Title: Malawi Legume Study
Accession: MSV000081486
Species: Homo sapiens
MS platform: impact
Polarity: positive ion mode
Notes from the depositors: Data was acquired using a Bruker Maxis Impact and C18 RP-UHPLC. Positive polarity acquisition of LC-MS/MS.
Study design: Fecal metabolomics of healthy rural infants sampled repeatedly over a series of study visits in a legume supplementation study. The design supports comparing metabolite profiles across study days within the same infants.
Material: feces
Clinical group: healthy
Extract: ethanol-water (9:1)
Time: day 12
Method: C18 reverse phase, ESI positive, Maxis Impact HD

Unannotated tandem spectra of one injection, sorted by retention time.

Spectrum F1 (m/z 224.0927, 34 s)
224.0964 <999> 141.0027 <138> 162.0585 <93> 158.9036 <75> 169.9631 <65> 184.9790 <65> 184.1056 <60> 125.0235 <55> 161.9769 <53> 188.0269 <53> 202.0720 <53> 121.8969 <50>

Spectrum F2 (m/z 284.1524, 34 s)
266.1419 <999> 121.0688 <445> 284.1519 <349> 122.0707 <180> 267.1479 <144> 266.1080 <66> 97.1091 <64> 271.0787 <61> 224.0870 <56> 146.0858 <49> 91.0605 <48> 199.1433 <40> 214.9317 <40>

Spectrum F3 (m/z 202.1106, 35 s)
202.1125 <999> 184.1024 <235> 112.0826 <223> 180.0959 <136> 184.0819 <92> 199.1430 <72> 100.0658 <67> 148.0276 <67> 121.0697 <64> 123.1210 <62> 183.1442 <62> 101.9927 <57> 109.1104 <57> 156.9874 <57>

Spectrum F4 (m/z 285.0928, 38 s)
285.0934 <999> 239.0851 <258> 154.0357 <136> 266.1426 <133> 243.0874 <78> 121.0674 <74> 240.0924 <66> 268.0697 <63> 152.0764 <54> 142.0376 <47> 134.0340 <40> 155.1155 <37> 181.0588 <37> 113.0683 <36>

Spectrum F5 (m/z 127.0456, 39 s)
127.0453 <999> 102.9766 <104> 84.9691 <102> 120.9906 <94> 108.0484 <80> 84.9426 <60> 113.0126 <48> 84.0510 <41>

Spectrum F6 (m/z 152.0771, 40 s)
152.0770 <999> 110.0695 <216> 140.0133 <115> 105.0099 <79> 110.9825 <73> 149.9963 <70> 130.0214 <65> 146.0313 <56> 135.9461 <53> 134.0665 <51> 128.0193 <48> 129.0254 <48>

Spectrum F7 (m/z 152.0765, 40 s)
152.0755 <999> 110.0671 <296> 109.0140 <48> 137.9759 <41> 93.0763 <39> 127.0224 <34> 127.9767 <31> 129.0088 <27> 146.0327 <27>

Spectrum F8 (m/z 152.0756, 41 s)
152.0750 <999> 110.0665 <274> 138.0390 <112> 146.0385 <78> 128.0296 <65> 98.0346 <56> 106.9846 <45> 109.0122 <45> 130.0793 <45> 144.0273 <42> 112.1292 <36>

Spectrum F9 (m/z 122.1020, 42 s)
105.0758 <999> 122.1010 <317> 99.9551 <68>

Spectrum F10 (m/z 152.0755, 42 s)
152.0759 <999> 110.0680 <396> 148.0033 <81> 146.0366 <79> 137.0069 <76> 129.0242 <67> 92.0593 <64> 133.9935 <64> 137.0348 <60> 93.0751 <57> 124.0924 <57> 111.0690 <55> 128.9911 <55> 119.0352 <50>

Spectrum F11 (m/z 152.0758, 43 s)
152.0757 <999> 110.0664 <507> 129.0374 <93> 142.0406 <61> 84.9709 <56> 120.0368 <56> 144.0472 <56> 146.0293 <43>

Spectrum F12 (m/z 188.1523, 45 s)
145.1387 <999> 128.1131 <822> 86.1034 <311> 188.1551 <207> 146.1412 <116> 86.0700 <67> 141.9685 <61> 163.9526 <61> 129.1121 <59> 89.9457 <57> 181.9560 <57> 132.9691 <55> 135.9534 <55> 165.9996 <55>

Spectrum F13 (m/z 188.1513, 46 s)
145.1384 <999> 128.1127 <522> 86.1022 <439> 188.1493 <202> 146.1418 <159> 181.9551 <118> 169.1362 <105> 129.1208 <88> 131.1214 <63> 126.0068 <49> 129.0944 <49> 103.1269 <45> 174.1098 <43> 116.0303 <42>

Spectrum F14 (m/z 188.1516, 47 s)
145.1386 <999> 86.1040 <485> 128.1135 <390> 181.9552 <125> 188.1539 <109> 146.1423 <89> 169.1415 <77> 152.0266 <59> 167.0219 <50> 118.9997 <45> 164.9898 <43>

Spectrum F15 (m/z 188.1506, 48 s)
145.1382 <999> 128.1122 <503> 188.1526 <263> 86.1020 <226> 146.1442 <157> 129.1142 <105> 163.9323 <45> 181.9519 <45>

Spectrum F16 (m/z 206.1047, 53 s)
188.0746 <999> 146.0653 <526> 189.0781 <135> 159.0973 <132> 144.0847 <129> 118.0711 <103> 132.0856 <76> 170.0658 <50>

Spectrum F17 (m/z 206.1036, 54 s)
188.0742 <999> 146.0649 <337> 118.0720 <124> 189.0769 <104> 144.0867 <102> 132.0864 <64> 170.0651 <47> 159.0956 <42> 147.0701 <41>

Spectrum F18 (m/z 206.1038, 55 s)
188.0746 <999> 146.0652 <415> 118.0709 <122> 144.0858 <114> 189.0782 <105> 159.0966 <87> 132.0861 <73> 170.0647 <63>

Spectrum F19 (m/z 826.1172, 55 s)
622.0288 <999> 205.1009 <295> 623.0363 <263> 188.0742 <207> 205.0757 <87> 644.0089 <74> 540.0047 <63> 320.9555 <51> 146.0645 <50> 293.9644 <49> 393.4710 <47> 455.9853 <47> 723.9475 <40>

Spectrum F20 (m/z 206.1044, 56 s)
188.0747 <999> 146.0653 <374> 189.0784 <115> 144.0859 <101> 118.0711 <95> 159.0964 <70> 132.0868 <51> 170.0647 <46>

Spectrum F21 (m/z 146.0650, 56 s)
118.0723 <999> 146.0654 <507> 122.0257 <106> 132.0421 <93> 127.0472 <85> 104.0142 <77> 102.0434 <48> 86.9624 <45>

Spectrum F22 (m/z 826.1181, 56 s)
622.0292 <999> 205.1006 <334> 623.0308 <191> 188.0740 <173> 206.1048 <99> 540.0129 <76> 477.9887 <75> 146.0630 <64> 607.1047 <60> 393.9565 <47> 621.9393 <45> 621.8172 <43> 558.0057 <42>

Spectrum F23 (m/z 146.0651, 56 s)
146.0641 <999> 118.0715 <702> 122.0278 <119> 133.9892 <105> 101.9720 <102> 124.9968 <83> 91.0547 <78> 134.0404 <66> 111.0510 <61> 138.0338 <61> 144.0795 <58> 119.0776 <51> 74.9823 <46> 129.0345 <46>

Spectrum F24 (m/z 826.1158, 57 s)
622.0251 <999> 205.1010 <205> 188.0740 <169> 623.0308 <113> 540.0051 <58> 189.0727 <57> 706.4963 <49> 644.0078 <42> 414.0009 <41>

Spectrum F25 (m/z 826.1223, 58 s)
622.0295 <999> 188.0763 <284> 205.0991 <273> 623.0363 <245> 458.0048 <77> 352.9395 <76> 351.9556 <65> 415.9715 <63> 540.0104 <60> 189.0714 <59> 247.9318 <55> 437.0188 <52> 587.9700 <47> 699.0569 <47>

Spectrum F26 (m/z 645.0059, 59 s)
292.9711 <999> 645.0151 <961> 642.3652 <678> 509.0819 <622> 294.9247 <565> 293.0695 <547> 475.6536 <528> 401.4041 <509> 173.0464 <490> 254.0461 <490> 403.8891 <471> 197.0184 <452> 358.9950 <452> 449.5405 <452>

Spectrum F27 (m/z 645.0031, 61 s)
229.0873 <999> 492.0590 <999> 384.8857 <969> 424.3003 <969> 524.0506 <940> 616.5086 <911> 573.2606 <852> 439.9823 <793> 631.9236 <793> 526.9614 <764> 401.1678 <705> 527.8840 <705> 583.9133 <705> 346.0260 <676>

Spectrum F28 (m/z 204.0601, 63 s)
188.0745 <999> 146.0654 <539> 118.0716 <132> 159.0999 <78> 132.0882 <67> 115.0604 <58> 117.0638 <55> 189.0785 <55> 142.0735 <47> 143.0757 <41>

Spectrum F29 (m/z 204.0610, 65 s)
188.0739 <999> 146.0647 <827> 159.0961 <133> 143.0806 <118> 118.0710 <104> 188.0501 <104> 142.0730 <97> 189.0815 <91> 144.0835 <77> 170.0627 <65> 191.0631 <65> 177.9603 <54> 110.1132 <52> 192.0485 <52>

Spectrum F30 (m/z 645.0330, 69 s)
315.9935 <999> 601.9529 <828> 554.0519 <804> 315.3346 <780> 401.3442 <731> 414.2693 <731> 275.9109 <658> 349.9707 <633> 576.8782 <633> 248.0809 <609> 516.4047 <585> 317.9951 <560> 412.2301 <560> 418.7780 <560>
